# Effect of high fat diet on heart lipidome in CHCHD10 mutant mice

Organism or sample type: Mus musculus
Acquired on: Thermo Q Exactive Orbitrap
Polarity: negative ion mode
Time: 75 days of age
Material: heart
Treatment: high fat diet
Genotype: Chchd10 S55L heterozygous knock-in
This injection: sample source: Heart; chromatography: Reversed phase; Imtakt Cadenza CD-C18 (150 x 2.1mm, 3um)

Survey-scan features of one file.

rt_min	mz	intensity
5.47	1053.5601	7.9e4
5.47	698.2245	7.4e4
5.47	601.2299	6.8e4
5.47	704.2414	6.3e4
5.47	653.2434	5.2e4
5.49	323.2591	5.0e4
5.51	598.3079	2.4e5
5.51	367.2158	1.0e5
5.53	653.3016	4.5e5
5.53	267.1965	1.8e5
5.53	574.2554	1.6e5
5.53	221.1545	6.6e4
5.53	512.3585	5.0e4
5.55	545.2697	2.2e5
5.55	1063.5984	1.6e5
5.55	279.2329	1.5e5
5.55	953.5638	1.5e5
5.55	596.2375	1.1e5
5.55	355.2045	1.0e5
5.55	460.1559	8.8e4
5.55	639.2784	8.4e4
5.55	975.5454	8.3e4
5.55	906.5490	7.9e4
5.55	1073.6341	6.5e4
5.55	613.2560	5.7e4
5.55	455.2028	5.2e4
5.55	1090.6198	5.0e4
5.57	633.3217	5.9e5
5.57	554.3020	5.6e5
5.57	616.3023	5.3e5
5.57	387.2153	3.6e5
5.57	838.5608	3.3e5
5.57	561.2565	2.9e5
5.57	648.2924	2.9e5
5.57	301.2173	2.6e5
5.57	1151.6510	2.3e5
5.57	415.2255	1.8e5
5.57	712.2615	1.4e5
5.57	1100.6536	1.3e5
5.57	710.2607	1.1e5
5.57	1219.6374	1.1e5
5.57	606.2360	9.9e4
5.57	716.2803	9.1e4
5.57	265.1479	8.6e4
5.57	608.3575	8.3e4
5.57	1046.6290	8.2e4
5.57	709.2541	8.0e4
5.57	999.5456	8.0e4
5.57	1168.6353	7.4e4
5.57	1080.5863	7.1e4
5.57	464.1502	6.6e4
5.57	231.0872	5.5e4
5.59	483.2729	4.5e5
5.59	630.3417	2.4e5
5.59	694.2886	2.1e5
5.59	649.3100	1.9e5
5.59	684.2897	1.8e5
5.59	977.5647	1.5e5
5.59	622.2870	1.4e5
5.59	762.2763	1.2e5
5.59	594.2817	1.1e5
5.59	404.2054	9.0e4
5.59	345.2433	7.9e4
5.59	496.2682	7.5e4
5.59	411.2421	7.3e4
5.59	622.3103	6.0e4
5.59	705.4100	6.0e4
5.59	608.3204	5.8e4
5.59	678.3105	5.8e4
5.61	461.2673	1.1e5
5.61	717.2960	7.8e4
5.61	752.2762	7.3e4
5.61	858.5330	6.7e4
5.61	701.2794	6.6e4
5.61	552.3311	5.7e4
5.61	643.3414	5.2e4
5.61	784.2667	4.9e4
5.63	526.3148	2.1e5
5.63	514.2940	6.8e4
5.63	567.2881	6.6e4
5.63	596.2613	5.0e4
5.66	407.1875	1.0e5
5.68	362.2372	3.2e5
5.68	642.3187	9.4e4
5.68	530.3239	8.6e4
5.68	665.2928	7.8e4
5.68	726.3225	6.1e4
5.70	682.3342	3.5e5
5.70	658.3345	2.7e5
5.70	623.3198	2.3e5
5.70	801.9848	2.1e5
5.70	631.3371	2.0e5
5.70	784.9940	9.2e4
5.70	750.3217	9.1e4
5.70	604.3186	8.8e4
5.70	554.3247	8.8e4
5.70	666.3199	8.8e4
5.70	580.3179	8.7e4
5.70	559.3044	8.5e4
5.70	699.3250	5.9e4
5.72	606.3418	3.8e5
5.72	574.2558	1.6e5
5.72	560.2396	9.8e4
5.72	629.2467	7.4e4
5.72	975.5474	6.0e4
5.72	680.2413	5.5e4
5.74	577.2762	2.2e5
5.74	612.2535	1.8e5
5.74	606.2368	1.2e5
5.74	337.2058	1.1e5
5.74	596.2376	1.0e5
5.74	953.5649	9.8e4
5.74	534.2369	8.8e4
5.74	562.2595	8.5e4
5.74	424.1778	8.2e4
5.74	529.3315	7.5e4
5.74	645.2638	6.3e4
5.74	674.2244	6.2e4
5.74	628.2278	5.9e4
5.76	640.3624	2.8e5
5.76	554.2874	1.8e5
5.76	504.2737	1.6e5
5.76	321.2435	1.2e5
5.76	594.2643	9.9e4
5.76	643.3196	8.3e4
5.78	960.5597	1.0e5
5.78	307.1951	8.2e4
5.78	1002.6067	5.0e4
5.78	982.5403	5.0e4
5.80	568.2496	2.3e5
5.80	619.2482	1.9e5
5.80	603.2325	1.2e5
5.80	552.3310	1.2e5
5.80	250.1449	9.4e4
5.80	613.2315	8.4e4
5.80	967.5539	8.3e4
5.80	541.2320	7.9e4
5.80	567.2328	6.6e4
5.80	989.5368	6.0e4
5.80	581.2512	5.9e4
5.80	635.2215	5.2e4
5.80	583.1975	4.9e4
5.82	681.2184	5.5e4
5.82	582.1900	5.2e4
5.84	388.2530	2.8e5
5.86	570.2819	6.1e4
5.86	492.3546	5.0e4
5.88	243.1966	1.5e5
5.88	624.2710	1.2e5
5.88	255.2330	8.1e4
5.88	444.3334	5.5e4
5.90	594.2825	4.9e5
5.90	611.2729	2.0e5
5.90	662.2703	1.5e5
5.90	646.2530	8.3e4
5.90	656.2531	7.8e4
5.90	584.2543	6.5e4
5.90	345.2436	5.9e4
5.92	610.2564	6.8e4
5.92	1021.6270	6.2e4
5.94	535.3046	4.7e5
5.94	480.3099	1.9e5
5.94	676.3062	1.5e5
5.94	592.3038	1.3e5
5.94	381.2319	6.3e4
5.94	670.2897	6.1e4
5.96	608.3189	5.1e5
5.96	530.3026	1.3e5
5.96	558.3249	7.7e4
5.96	624.2929	6.1e4
5.96	660.2904	5.6e4
5.98	473.2829	3.6e5
5.98	464.2787	8.8e4
6.00	522.2857	9.3e4
6.02	489.2780	3.0e5
6.02	281.2486	1.9e5
6.02	684.3502	1.6e5
6.02	470.3488	1.1e5
6.02	633.3530	8.8e4
6.02	538.3367	5.3e4
6.02	668.3353	5.0e4
6.06	554.2883	1.6e5
6.08	585.3045	1.6e5
6.08	770.3083	1.1e5
6.08	719.3119	8.5e4
6.08	703.2951	6.1e4
6.08	754.2925	6.1e4
6.08	1047.6421	5.5e4
6.10	618.3181	4.3e5
6.10	556.3174	4.2e5
6.10	702.3215	3.9e5
6.10	1087.6938	3.6e5
6.10	650.3079	2.5e5
6.10	686.3049	1.9e5
6.10	696.3047	1.8e5
6.10	1155.6816	1.2e5
6.10	488.3592	1.2e5
6.10	718.2949	1.2e5
6.10	764.2921	1.1e5
6.10	714.2765	9.0e4
6.10	711.2687	8.3e4
6.10	712.2771	8.0e4
6.10	409.2364	7.8e4
6.10	590.3806	7.6e4
6.10	832.2802	6.4e4
6.12	651.3257	2.0e5
6.14	1129.6659	3.1e5
6.14	1078.6691	1.5e5
6.14	1146.6530	1.4e5
6.14	1466.9719	1.3e5
6.14	1113.6485	9.0e4
6.14	347.2590	8.1e4
6.16	1557.0078	2.6e5
6.16	1119.6263	1.8e5
6.16	1197.6537	1.1e5
6.16	1520.9636	7.0e4
6.18	1052.6534	5.8e5
6.18	532.2980	4.2e5
6.18	624.2914	4.1e5
6.18	1171.6399	3.3e5
6.18	293.1758	3.2e5
6.18	1025.6348	2.6e5
6.18	1120.6373	2.5e5
6.18	685.2538	2.0e5
6.18	1165.6216	2.0e5
6.18	688.2611	1.9e5
6.18	692.2800	1.7e5
6.18	299.2590	1.6e5
6.18	1547.9850	1.6e5
6.18	744.2936	1.5e5
6.18	540.6560	1.4e5
6.18	584.3592	1.4e5
6.18	1188.6213	1.3e5
6.18	624.3517	1.2e5
6.18	955.6157	1.1e5
6.18	1134.5800	1.1e5
6.18	255.2325	1.0e5
6.18	1239.6247	9.3e4
6.18	1051.6500	8.2e4
6.18	520.2653	8.1e4
6.18	600.2871	8.1e4
6.18	650.9489	7.8e4
6.18	619.3399	7.1e4
6.18	834.5327	7.1e4
6.19	670.2885	4.5e5
6.19	1087.6344	3.4e5
6.19	686.2601	2.1e5
6.19	584.3206	1.7e5
6.19	738.2771	1.5e5
6.19	1093.6218	1.5e5
6.19	1598.9824	1.5e5
6.19	523.3044	1.5e5
6.19	539.9967	1.2e5
6.19	1234.6108	1.2e5
6.19	681.4104	1.2e5
6.19	1155.6196	1.0e5
6.19	236.1052	9.8e4
6.19	1187.6117	9.6e4
6.19	754.2492	9.0e4
6.19	820.5176	8.4e4
6.19	727.2640	8.0e4
6.19	376.2526	7.5e4
6.19	681.2588	7.1e4
6.19	710.2451	6.9e4
6.21	625.3102	3.4e5
6.21	1366.9774	1.4e5
6.21	1023.6421	1.3e5
6.21	694.9941	1.3e5
6.21	654.3110	1.2e5
6.21	640.2562	8.3e4
6.21	806.2639	6.4e4
6.21	677.2804	6.1e4
6.23	660.2899	2.5e5
6.23	598.2884	2.5e5
6.23	693.2942	1.2e5
6.23	728.2756	7.4e4
6.23	666.2765	7.0e4
6.23	1110.6101	5.6e4
6.23	456.3105	5.4e4
6.25	269.2122	3.7e5
6.25	1564.0542	7.9e4
6.25	351.2207	5.5e4
6.25	422.2681	5.4e4
6.27	1136.7095	3.1e5
6.27	1085.7135	1.6e5
6.27	1204.6986	1.0e5
6.27	1058.6961	5.9e4
6.27	638.3685	5.1e4
6.29	1101.7822	5.4e5
6.29	563.3617	5.1e5
6.29	1013.7304	1.7e5
6.29	725.3405	1.1e5
6.29	687.3704	7.9e4
6.29	1100.7750	7.8e4
6.29	512.3622	7.0e4
6.29	726.3532	6.8e4
6.29	1152.6913	5.2e4
6.31	625.3616	3.9e5
6.31	484.3313	3.8e5
6.31	709.3654	3.7e5
6.31	657.3522	2.0e5
6.31	1169.7690	1.9e5
6.31	703.3498	1.8e5
6.31	693.3474	1.5e5
6.31	640.3707	1.3e5
6.31	631.3490	1.1e5
6.31	721.3206	1.0e5
6.31	719.3165	7.9e4
6.31	771.3365	7.6e4
6.31	1118.7731	7.1e4
6.31	589.3743	6.8e4
6.31	582.3383	6.6e4
6.31	718.3177	6.1e4
6.31	1093.7315	5.4e4
6.33	556.3184	3.2e5
6.33	1087.6944	2.9e5
6.33	1006.6856	2.5e5
6.33	1162.7256	2.2e5
6.33	658.3699	1.7e5
6.33	497.2884	1.5e5
6.33	650.3072	1.4e5
6.33	325.2747	1.3e5
6.33	660.3497	1.1e5
6.33	1155.6843	1.1e5
6.33	686.3049	1.0e5
6.33	777.3521	8.5e4
6.33	606.3417	7.7e4
6.33	599.2955	6.6e4
6.33	1112.7328	6.3e4
6.33	712.2761	5.2e4
6.35	618.3180	3.0e5
6.35	702.3210	2.6e5
6.35	610.3361	1.5e5
6.35	696.3042	1.5e5
6.35	548.3015	1.3e5
6.35	651.3257	1.1e5
6.35	999.6425	1.0e5
6.35	563.2728	8.6e4
6.35	1230.7116	8.1e4
6.35	558.3147	7.1e4
6.35	571.3777	6.8e4
6.35	609.3511	6.6e4
6.35	699.3365	6.2e4
6.35	764.2916	6.1e4
6.35	536.2998	5.8e4
6.35	770.3081	5.7e4
6.35	695.9948	5.6e4
6.35	624.3069	5.4e4
6.35	1116.6467	5.0e4
6.37	973.6264	5.9e5
6.37	980.6704	5.3e5
6.37	1048.6575	1.5e5
6.39	537.2564	6.0e5
6.39	947.6107	2.3e5
6.39	1041.6142	1.7e5
6.39	556.3025	1.0e5
6.39	593.2069	9.8e4
6.39	255.2324	8.2e4
6.39	713.3512	7.3e4
6.39	1058.6044	6.7e4
6.39	519.2662	6.2e4
6.39	1065.6460	6.0e4
6.39	1109.6017	5.8e4
6.41	905.5642	4.4e5
6.41	588.2534	3.5e5
6.41	550.2559	3.0e5
6.41	927.5463	2.9e5
6.41	582.2365	2.0e5
6.41	572.2375	1.8e5
6.41	536.2389	1.6e5
6.41	656.2407	1.1e5
6.41	604.2276	9.1e4
6.41	650.2240	9.1e4
6.41	552.2034	7.9e4
6.41	553.2298	6.4e4
6.41	995.5330	6.0e4
6.41	1015.5988	6.0e4
6.41	665.3599	5.2e4
6.41	542.2478	5.1e4
6.43	510.2369	1.5e5
6.43	605.2453	7.8e4
6.43	640.2251	6.3e4
6.45	249.9781	1.7e5
6.45	235.9261	9.8e4
6.45	597.2022	6.0e4
6.45	390.8702	5.0e4
6.47	295.2278	4.6e5
6.47	664.4200	4.9e4
6.49	938.6241	3.8e5
6.49	960.6047	2.2e5
6.49	608.3566	1.4e5
6.49	582.3415	1.4e5
6.49	586.2899	8.3e4
6.49	1078.6412	8.2e4
6.51	621.3127	4.9e5
6.51	393.2413	2.8e5
6.51	1006.6868	2.7e5
6.51	615.2955	2.5e5
6.51	569.2973	2.3e5
6.51	605.2970	2.2e5
